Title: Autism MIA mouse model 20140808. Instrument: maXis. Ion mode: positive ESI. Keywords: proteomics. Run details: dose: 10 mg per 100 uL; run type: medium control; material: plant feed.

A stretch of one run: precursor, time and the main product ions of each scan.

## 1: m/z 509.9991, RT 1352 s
[113.0657,0.253]
[123.0807,0.269]
[123.1182,0.412]
[241.1994,0.286]
[255.0330,0.258]
[261.0254,0.346]
[264.1140,0.313]
[268.0396,0.264]
[269.0472,0.417]
[279.0344,0.291]
[299.0578,0.291]
[305.1802,0.291]
[362.8840,0.308]
[363.0280,0.286]
[367.2809,0.275]
[370.0075,0.280]
[393.3579,0.302]
[400.3949,0.275]
[421.2023,0.302]
[431.3243,0.335]
[437.5343,0.374]
[442.0808,0.291]
[463.1860,0.264]
[488.8030,0.357]
[492.2467,0.341]
[492.3051,0.269]
[501.2315,1.000]
[502.2390,0.269]

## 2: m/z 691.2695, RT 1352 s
[109.0354,0.404]
[110.0470,0.397]
[191.1770,0.555]
[201.0079,0.377]
[219.0212,0.363]
[237.0321,0.356]
[244.0248,0.370]
[247.1604,0.377]
[269.0402,0.507]
[335.0238,0.493]
[377.0317,0.466]
[421.1982,0.390]
[433.0568,0.349]
[507.7598,0.390]
[533.2413,0.363]
[552.2242,0.384]
[552.7759,0.418]
[556.0539,0.418]
[593.0009,0.404]
[628.1465,0.384]
[641.2797,0.384]
[668.7740,0.370]
[669.7644,0.397]
[671.3043,0.377]
[677.2738,1.000]
[677.7814,0.541]
[678.2718,0.452]
[685.4828,0.411]

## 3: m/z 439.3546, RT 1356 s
[117.0747,0.402]
[119.0868,0.424]
[153.0190,0.439]
[161.9133,0.402]
[175.0251,0.379]
[183.1184,0.417]
[184.0724,0.394]
[191.1814,0.462]
[201.1660,0.386]
[203.0917,0.455]
[253.9355,0.379]
[269.0393,0.470]
[269.0731,0.402]
[286.0352,0.371]
[314.8809,0.447]
[341.2346,0.402]
[363.0701,0.379]
[373.2440,0.424]
[394.8983,0.402]
[396.8806,1.000]
[397.8444,0.379]
[414.8950,0.462]
[422.8616,0.379]
[433.9228,0.409]
[437.1188,0.508]
[437.2021,0.841]
[437.2370,0.538]
[437.3087,0.439]

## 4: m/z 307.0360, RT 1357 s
[107.0858,0.415]
[135.1159,0.326]
[149.1078,0.415]
[171.0120,0.363]
[182.0232,0.467]
[192.1548,0.393]
[197.0574,0.407]
[200.8897,0.370]
[204.0026,0.415]
[216.8927,0.333]
[219.0833,0.422]
[232.8983,0.363]
[234.2358,0.348]
[253.9355,0.333]
[256.0508,0.400]
[256.1653,0.355]
[261.9242,0.407]
[269.0462,1.000]
[270.9720,0.741]
[271.0601,0.941]
[276.0375,0.348]
[278.9702,0.393]
[279.9938,0.444]
[281.0432,0.415]
[291.9944,0.355]
[298.0300,0.363]
[302.9679,0.341]
[304.9478,0.363]

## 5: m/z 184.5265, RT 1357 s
[106.9641,0.401]
[107.9623,0.366]
[121.9537,0.273]
[124.9734,0.849]
[131.0206,0.262]
[132.9629,0.262]
[133.9797,1.000]
[134.9402,0.302]
[142.9841,0.483]
[143.9844,0.302]
[145.9493,0.291]
[149.0544,0.302]
[151.0938,0.279]
[153.9505,0.273]
[157.0333,0.297]
[158.9959,0.314]
[159.9629,0.279]
[162.0298,0.262]
[163.0898,0.320]
[163.1152,0.273]
[164.0140,0.407]
[165.1281,0.320]
[168.0623,0.302]
[172.9709,0.355]
[173.0128,0.262]
[174.9834,0.262]
[175.0067,0.279]
[182.0237,0.860]

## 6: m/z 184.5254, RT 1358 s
[49.8966,0.347]
[95.0286,0.369]
[96.9950,0.362]
[99.0667,0.305]
[115.9717,0.411]
[116.9684,0.376]
[123.0037,0.369]
[124.9725,0.333]
[133.9827,1.000]
[136.9578,0.411]
[138.9655,0.340]
[142.9885,0.475]
[143.0765,0.369]
[144.0107,0.347]
[145.0915,0.326]
[145.1110,0.362]
[147.9686,0.426]
[161.0136,0.312]
[164.0095,0.475]
[168.0469,0.440]
[169.0565,0.312]
[172.9742,0.369]
[173.0168,0.418]
[173.0913,0.390]
[175.0936,0.404]
[181.0224,0.319]
[182.0208,0.950]
[182.0971,0.376]

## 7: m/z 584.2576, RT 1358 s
[169.1071,0.279]
[181.1482,0.295]
[185.0046,0.240]
[199.9943,0.251]
[208.9784,0.312]
[229.0625,0.284]
[331.0321,0.251]
[334.0133,0.301]
[335.0246,0.295]
[343.2879,0.262]
[344.6564,0.257]
[359.8673,0.301]
[363.1043,0.246]
[397.8326,0.333]
[426.6576,0.257]
[428.0514,0.251]
[472.9674,0.350]
[519.0676,0.257]
[524.1943,0.268]
[526.7630,0.251]
[536.5356,0.295]
[545.4315,0.262]
[556.2659,0.251]
[561.2401,0.333]
[566.1464,0.257]
[570.3138,0.279]
[570.7503,0.306]
[584.2535,1.000]

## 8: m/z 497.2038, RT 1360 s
[117.0316,0.680]
[135.1205,0.680]
[165.0054,0.667]
[265.1594,0.680]
[271.0440,0.613]
[272.8841,0.707]
[280.9131,0.733]
[284.0352,0.760]
[295.2148,0.680]
[296.0390,0.693]
[312.8935,0.854]
[325.2494,0.920]
[352.9583,0.667]
[363.0321,0.640]
[367.1860,0.653]
[378.1902,0.680]
[400.2481,0.613]
[416.0346,0.693]
[422.0563,0.747]
[429.2413,0.613]
[434.1506,0.693]
[436.8070,0.733]
[437.1604,0.707]
[438.3963,0.640]
[439.3601,0.947]
[485.2175,0.693]
[486.7345,0.894]
[489.2061,1.000]

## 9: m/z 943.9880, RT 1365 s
[107.0836,0.145]
[145.1009,0.178]
[157.1054,0.136]
[201.1658,0.134]
[219.2391,0.136]
[221.0836,0.134]
[273.0744,0.169]
[279.8135,0.142]
[295.0369,0.145]
[311.1577,0.134]
[423.3632,0.181]
[424.3648,0.136]
[439.3583,0.134]
[457.3678,0.157]
[465.6849,0.134]
[473.2134,0.142]
[543.1617,0.134]
[551.7570,0.151]
[552.5842,0.166]
[562.6490,0.134]
[617.3959,0.220]
[631.7208,0.148]
[639.8904,0.136]
[770.4105,0.163]
[909.2116,0.134]
[909.4335,0.154]
[935.7241,0.134]
[943.9897,1.000]

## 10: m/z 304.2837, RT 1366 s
[121.0809,0.098]
[122.0799,0.095]
[153.0179,0.167]
[154.0282,0.116]
[155.9930,0.102]
[176.0817,0.105]
[178.0534,0.114]
[178.9383,0.121]
[182.9272,0.100]
[182.9944,0.105]
[205.0520,0.105]
[231.0351,0.153]
[234.8813,0.109]
[243.0533,0.098]
[246.0579,0.105]
[251.9740,0.107]
[259.0541,0.109]
[263.9105,0.098]
[269.9709,0.100]
[272.2304,0.119]
[283.0035,0.105]
[287.0480,0.165]
[288.0548,0.109]
[292.0552,0.112]
[299.9149,0.128]
[300.9146,0.107]
[302.0745,0.216]
[304.2879,1.000]

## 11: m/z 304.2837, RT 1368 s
[118.0818,0.098]
[123.0830,0.102]
[125.0258,0.092]
[137.0625,0.085]
[151.0229,0.102]
[153.0205,0.235]
[164.9696,0.092]
[172.0513,0.090]
[177.0571,0.096]
[179.0608,0.107]
[182.1077,0.085]
[185.0830,0.102]
[204.0821,0.085]
[212.1038,0.094]
[221.9422,0.109]
[239.1068,0.119]
[244.9393,0.094]
[250.9775,0.087]
[251.9174,0.090]
[256.2603,0.090]
[259.8905,0.102]
[261.2517,0.094]
[263.9058,0.175]
[268.9198,0.090]
[287.0588,0.102]
[291.1961,0.122]
[302.0807,0.260]
[304.2841,1.000]

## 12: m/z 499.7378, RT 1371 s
[65.0122,0.445]
[84.9605,0.530]
[133.1004,0.530]
[137.1300,0.496]
[150.1344,0.445]
[189.1612,0.470]
[190.1582,0.453]
[191.1826,0.667]
[200.0419,0.479]
[229.0983,0.513]
[235.0155,0.470]
[249.0420,0.521]
[270.0460,0.487]
[292.9805,0.445]
[305.0157,0.445]
[313.9144,0.496]
[359.3653,0.453]
[371.2022,0.453]
[396.3142,0.530]
[411.0086,0.838]
[432.7300,0.470]
[439.3565,0.898]
[441.0878,0.504]
[462.9421,0.479]
[486.2253,0.487]
[488.7239,0.521]
[490.1364,0.470]
[499.7374,1.000]

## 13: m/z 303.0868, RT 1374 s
[97.0988,0.358]
[145.0340,0.328]
[151.0351,0.299]
[153.0146,0.388]
[155.0184,0.336]
[156.9635,0.388]
[179.0369,0.321]
[180.9903,0.418]
[184.0846,0.343]
[192.0913,0.343]
[194.8745,0.291]
[226.9331,0.328]
[235.8824,0.313]
[241.0823,0.366]
[249.9011,0.485]
[261.0268,0.291]
[263.0164,0.343]
[264.9003,0.336]
[270.9335,0.396]
[278.1398,0.291]
[281.1365,0.336]
[283.2514,0.358]
[287.1342,0.328]
[292.1201,0.403]
[301.0732,0.911]
[301.1151,0.440]
[301.1492,0.336]
[303.0872,1.000]

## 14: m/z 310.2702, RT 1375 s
[83.9443,0.122]
[97.0635,0.103]
[105.0649,0.101]
[106.0714,0.099]
[135.1112,0.122]
[137.0578,0.103]
[145.0267,0.111]
[147.1181,0.126]
[152.0658,0.133]
[155.0877,0.103]
[161.1347,0.101]
[171.0847,0.107]
[177.0518,0.216]
[205.0065,0.099]
[216.9365,0.111]
[226.0321,0.101]
[232.8913,0.105]
[244.9921,0.099]
[250.9365,0.105]
[267.0865,0.116]
[274.1405,0.131]
[276.9053,0.248]
[285.0712,0.118]
[291.1924,0.120]
[294.9222,0.124]
[295.9213,0.137]
[308.2666,0.105]
[310.2702,1.000]

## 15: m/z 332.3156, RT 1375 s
[109.0313,0.103]
[184.0723,0.107]
[194.9743,0.130]
[230.0537,0.101]
[238.8884,0.123]
[248.0118,0.105]
[248.9178,0.112]
[253.0266,0.139]
[269.9383,0.103]
[270.2729,0.239]
[273.9035,0.112]
[284.0686,0.114]
[288.8927,0.114]
[289.9145,0.114]
[290.8953,0.116]
[292.8921,0.098]
[294.9175,0.107]
[295.3002,0.112]
[297.8863,0.116]
[299.9013,0.134]
[302.8707,0.116]
[310.8983,0.101]
[319.6563,0.103]
[320.8950,0.105]
[329.8784,0.128]
[330.0302,0.105]
[330.2585,0.101]
[332.3148,1.000]

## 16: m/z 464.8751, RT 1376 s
[129.0496,0.710]
[147.1156,0.667]
[184.0707,0.681]
[204.9837,0.826]
[205.0976,0.841]
[248.0525,0.710]
[255.1984,0.753]
[261.0428,0.681]
[277.0395,0.667]
[281.0797,0.753]
[282.9167,0.667]
[291.0297,0.768]
[291.1553,0.797]
[296.9875,0.826]
[305.0275,0.667]
[341.8703,0.768]
[350.0719,0.725]
[379.8822,0.739]
[391.1450,0.710]
[404.1849,0.696]
[423.3636,0.812]
[424.5113,0.913]
[425.0360,0.667]
[429.4513,0.841]
[444.3227,1.000]
[445.1391,0.753]
[446.8729,0.667]
[463.1820,0.768]

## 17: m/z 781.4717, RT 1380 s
[129.0563,0.677]
[159.1236,0.485]
[179.0659,0.408]
[191.1714,0.431]
[201.1601,0.385]
[241.0758,0.423]
[257.1846,0.377]
[305.0908,0.362]
[365.3090,0.392]
[394.0603,0.369]
[426.0819,0.431]
[433.0939,0.516]
[441.3693,1.000]
[442.4338,0.415]
[485.7427,0.369]
[569.4392,0.377]
[589.8181,0.454]
[599.3965,0.400]
[605.4504,0.662]
[635.4152,0.362]
[638.2611,0.362]
[659.7134,0.408]
[661.9887,0.385]
[694.7778,0.400]
[723.3921,0.362]
[725.9621,0.492]
[731.6806,0.446]
[743.2119,0.362]

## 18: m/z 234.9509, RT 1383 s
[71.8935,0.296]
[107.0898,0.329]
[152.0756,0.316]
[157.0256,0.329]
[165.0257,0.303]
[180.9205,0.290]
[182.9352,0.408]
[183.0724,0.322]
[190.9324,0.263]
[196.9455,0.250]
[198.0691,0.250]
[198.9154,0.316]
[198.9350,0.474]
[199.9265,0.296]
[201.9456,0.316]
[202.9558,0.447]
[203.9484,0.316]
[205.0520,0.303]
[208.9264,0.296]
[210.0693,0.375]
[212.9154,0.329]
[212.9654,0.296]
[213.0925,0.401]
[214.9168,0.283]
[216.9416,0.506]
[225.1149,0.316]
[232.9254,0.250]
[234.9525,1.000]

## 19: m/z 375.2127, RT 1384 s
[184.0047,0.138]
[184.0722,0.143]
[206.9532,0.128]
[231.0744,0.115]
[236.0105,0.133]
[236.9066,0.128]
[254.9060,0.143]
[270.9325,0.146]
[287.1306,0.159]
[298.0338,0.113]
[305.1664,0.141]
[305.2982,0.125]
[309.1226,0.161]
[314.2971,0.120]
[321.9146,0.141]
[323.6835,0.146]
[327.2177,0.130]
[327.8836,0.125]
[331.1945,0.113]
[332.1073,0.120]
[333.3190,0.120]
[341.3849,0.120]
[346.2011,0.115]
[347.1454,0.133]
[347.9723,0.141]
[350.8797,0.171]
[355.8873,0.159]
[375.2133,1.000]

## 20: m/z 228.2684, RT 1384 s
[54.9616,0.163]
[104.9620,0.174]
[120.9518,0.156]
[122.9726,0.156]
[147.1154,0.149]
[159.0810,0.188]
[164.0766,0.170]
[166.9604,0.159]
[174.9851,0.185]
[175.9603,0.185]
[183.9346,0.207]
[184.9665,0.149]
[184.9881,0.145]
[186.0853,0.192]
[187.0225,0.145]
[188.0303,0.170]
[189.0161,0.163]
[191.9368,0.192]
[192.0909,0.170]
[194.8104,0.185]
[197.1074,0.141]
[202.9441,0.207]
[202.9810,0.149]
[207.9845,0.159]
[214.0284,0.214]
[215.9619,0.149]
[221.9420,0.145]
[228.2698,1.000]

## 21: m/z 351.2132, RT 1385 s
[145.1225,0.102]
[147.1156,0.064]
[154.0713,0.068]
[167.0735,0.076]
[185.1342,0.081]
[213.0693,0.073]
[222.0725,0.066]
[231.0593,0.081]
[251.1885,0.078]
[253.9163,0.085]
[254.8902,0.066]
[267.0861,0.068]
[269.9055,0.088]
[276.9335,0.062]
[285.0934,0.080]
[286.8139,0.069]
[294.9140,0.123]
[296.0696,0.092]
[303.1044,0.092]
[320.8949,0.064]
[321.2156,0.073]
[324.1811,0.066]
[328.0812,0.095]
[338.4075,0.088]
[349.0863,0.081]
[349.1980,0.177]
[349.2907,0.073]
[351.2140,1.000]

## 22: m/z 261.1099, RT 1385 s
[137.0671,0.116]
[145.0339,0.109]
[147.0456,0.102]
[157.0068,0.097]
[169.0977,0.076]
[172.9943,0.111]
[178.8532,0.095]
[185.1072,0.121]
[187.9622,0.087]
[198.9295,0.080]
[198.9659,0.076]
[207.9731,0.137]
[210.0290,0.109]
[219.9318,0.095]
[223.0992,0.078]
[226.9180,0.095]
[227.1158,0.104]
[229.1013,0.128]
[230.9293,0.085]
[232.9193,0.128]
[236.9526,0.140]
[241.1316,0.125]
[244.9383,0.149]
[245.9456,0.092]
[248.9366,0.095]
[259.1566,0.095]
[259.1982,0.080]
[261.1086,1.000]

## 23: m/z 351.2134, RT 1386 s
[105.0333,0.131]
[157.0381,0.164]
[188.0931,0.119]
[189.0490,0.122]
[194.9687,0.167]
[203.0575,0.131]
[214.9081,0.146]
[232.9224,0.368]
[242.0776,0.106]
[245.1602,0.131]
[267.0897,0.125]
[290.9041,0.182]
[294.2483,0.161]
[294.8457,0.109]
[303.1026,0.125]
[305.0552,0.149]
[306.1052,0.115]
[312.8616,0.131]
[319.1124,0.216]
[328.1034,0.125]
[329.0841,0.149]
[330.8942,0.164]
[332.1129,0.140]
[344.1836,0.134]
[348.3212,0.125]
[349.1974,0.319]
[349.3181,0.149]
[351.2128,1.000]

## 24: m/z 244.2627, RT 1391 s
[101.0221,0.272]
[111.9792,0.231]
[122.9969,0.267]
[136.0932,0.210]
[139.1098,0.220]
[142.9170,0.277]
[158.9757,0.200]
[176.0421,0.205]
[176.9193,0.226]
[177.0543,0.169]
[178.9756,0.195]
[181.1587,0.241]
[183.0886,0.282]
[194.1226,0.251]
[199.0894,0.164]
[205.0976,0.313]
[206.0301,0.256]
[206.1043,0.210]
[212.0776,0.220]
[221.9211,0.251]
[227.0558,0.200]
[232.0369,0.205]
[232.1096,0.241]
[236.2153,0.205]
[237.0107,0.226]
[241.0791,0.190]
[242.2807,0.672]
[244.2639,1.000]

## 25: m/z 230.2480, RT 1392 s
[97.0967,0.275]
[144.0940,0.348]
[153.0951,0.478]
[158.0166,0.398]
[158.9856,0.304]
[164.9234,0.283]
[168.9580,0.442]
[170.9701,0.348]
[176.1186,0.341]
[182.0163,0.333]
[182.0726,0.297]
[182.9298,0.391]
[186.0636,0.348]
[188.0220,0.275]
[189.0434,0.319]
[189.1118,0.304]
[190.0758,0.384]
[192.2124,0.377]
[193.9507,0.304]
[197.9207,0.362]
[198.0831,0.398]
[201.9479,0.312]
[202.9412,0.449]
[205.0241,0.362]
[210.0923,0.464]
[218.0861,0.420]
[228.2725,0.652]
[230.2446,1.000]

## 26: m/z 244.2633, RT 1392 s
[69.9289,0.143]
[136.9948,0.157]
[137.9159,0.179]
[138.1216,0.132]
[143.0002,0.117]
[143.1144,0.157]
[147.0793,0.143]
[152.9475,0.121]
[167.0349,0.168]
[169.1002,0.095]
[177.0674,0.168]
[181.1586,0.212]
[184.0883,0.216]
[185.0584,0.209]
[185.0990,0.110]
[191.9395,0.150]
[203.1368,0.132]
[204.9124,0.183]
[220.9357,0.168]
[222.8466,0.114]
[223.1169,0.168]
[224.0805,0.165]
[227.2535,0.146]
[232.9192,0.128]
[241.0079,0.139]
[241.1299,0.216]
[242.2865,0.150]
[244.2654,1.000]

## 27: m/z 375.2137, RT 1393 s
[95.0575,0.301]
[107.0507,0.233]
[121.0678,0.245]
[134.9493,0.362]
[205.0975,0.258]
[221.0628,0.245]
[224.8970,0.251]
[225.0730,0.251]
[287.0900,0.270]
[290.8938,0.282]
[293.0723,0.245]
[305.2926,0.258]
[314.3066,0.276]
[318.8564,0.239]
[329.0370,0.233]
[332.1035,0.356]
[334.3109,0.270]
[338.2523,0.294]
[340.8631,0.276]
[341.1104,0.356]
[344.1207,0.325]
[351.8900,0.331]
[352.9466,0.368]
[355.9047,0.331]
[357.2884,0.264]
[373.2004,0.368]
[373.2357,0.276]
[375.2147,1.000]

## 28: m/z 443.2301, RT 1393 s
[177.1520,0.083]
[202.0100,0.083]
[229.0469,0.064]
[247.1696,0.066]
[262.9256,0.078]
[263.2386,0.075]
[264.7380,0.087]
[272.3418,0.080]
[279.2250,0.123]
[284.1420,0.064]
[313.7555,0.071]
[314.1749,0.078]
[329.1667,0.066]
[337.8512,0.099]
[342.9040,0.075]
[364.9174,0.078]
[378.1430,0.069]
[399.1681,0.107]
[400.1638,0.076]
[401.0077,0.083]
[410.0675,0.078]
[413.1949,0.078]
[415.2092,0.068]
[416.2043,0.078]
[424.8755,0.075]
[439.9836,0.087]
[441.2820,0.114]
[443.2317,1.000]

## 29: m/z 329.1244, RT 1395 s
[109.0976,0.176]
[135.1226,0.192]
[158.9981,0.176]
[166.9988,0.176]
[169.0200,0.180]
[175.1116,0.176]
[183.0777,0.184]
[195.0602,0.280]
[196.1395,0.184]
[206.0641,0.176]
[216.9450,0.188]
[226.8698,0.168]
[229.0981,0.260]
[249.1561,0.180]
[255.8943,0.184]
[255.9898,0.188]
[260.0600,0.240]
[268.0720,0.172]
[269.9248,0.188]
[271.0992,0.172]
[282.0204,0.300]
[293.2458,0.180]
[299.9043,0.200]
[317.6818,0.288]
[318.1677,0.204]
[318.8882,0.184]
[327.1311,0.192]
[329.1257,1.000]

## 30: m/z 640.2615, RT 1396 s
[121.0963,0.479]
[135.1204,0.521]
[138.8823,0.562]
[147.0468,0.656]
[147.1180,0.583]
[179.1831,0.479]
[192.0746,0.552]
[206.9417,0.583]
[217.2059,0.469]
[238.1358,0.562]
[249.0432,0.583]
[250.0958,0.542]
[296.1311,0.615]
[313.0833,0.521]
[446.8568,0.500]
[458.8174,0.469]
[481.0864,1.000]
[497.2069,0.490]
[500.2511,0.531]
[526.2786,0.521]
[556.8142,0.625]
[558.1996,0.542]
[597.1904,0.479]
[601.9121,0.500]
[606.2078,0.875]
[637.1664,0.500]
[637.6837,0.542]
[640.2609,0.656]
